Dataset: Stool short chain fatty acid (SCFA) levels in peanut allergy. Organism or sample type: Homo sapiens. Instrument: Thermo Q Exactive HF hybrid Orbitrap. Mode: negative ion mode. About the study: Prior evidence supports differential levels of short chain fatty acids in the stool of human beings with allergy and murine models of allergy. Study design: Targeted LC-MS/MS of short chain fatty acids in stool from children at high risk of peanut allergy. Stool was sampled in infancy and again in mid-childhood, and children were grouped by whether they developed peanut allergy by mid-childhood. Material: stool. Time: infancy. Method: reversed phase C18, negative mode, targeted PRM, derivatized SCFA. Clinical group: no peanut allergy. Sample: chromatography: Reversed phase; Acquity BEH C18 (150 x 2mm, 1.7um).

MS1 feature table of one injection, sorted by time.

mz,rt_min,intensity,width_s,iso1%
215.0097,4.02,1.4e6,5,11
233.1548,4.02,3.7e5,3,17
162.0190,4.02,3.4e5,3,9
225.1073,4.02,1.6e5,2,-
171.0194,4.02,1.2e5,3,-
245.1607,4.02,4.8e4,2,-
259.0364,4.02,3.9e4,2,-
239.1230,4.02,3.6e4,3,-
346.1241,4.02,5.3e4,2,-
197.0756,4.02,3.9e4,5,-
209.0664,4.02,3.8e4,7,-
165.0186,4.02,3.5e4,8,-
213.1039,4.02,3.3e4,4,-
255.8222,4.06,1.2e5,73,-
257.8193,4.06,1.1e5,68,-
265.8511,4.06,1.1e5,56,-
267.8482,4.06,6.4e4,67,-
259.8163,4.06,3.7e4,17,-
290.8541,4.07,8.5e4,6,15
257.8568,4.08,6.5e4,6,-
157.8622,4.08,5.4e4,12,-
159.8593,4.08,3.6e4,11,-
218.9632,4.08,3.4e4,16,-
153.8678,4.08,9.1e4,10,-
174.9257,4.08,8.8e4,11,-
165.8937,4.09,1.6e5,10,-
264.8595,4.09,3.5e4,15,-
173.9256,4.09,7.2e5,12,3
163.8967,4.09,4.8e5,10,-
260.9165,4.09,2.0e5,26,5
263.8896,4.09,9.2e4,80,-
309.8567,4.09,8.4e4,19,-
219.9499,4.09,8.3e4,10,-
164.8968,4.09,5.4e4,11,-
192.9284,4.10,7.4e5,34,-
194.9239,4.10,3.1e5,30,4
179.9357,4.10,1.0e5,7,-
216.8535,4.10,9.6e4,18,-
208.9342,4.10,8.4e4,80,-
189.8702,4.10,5.6e4,32,-
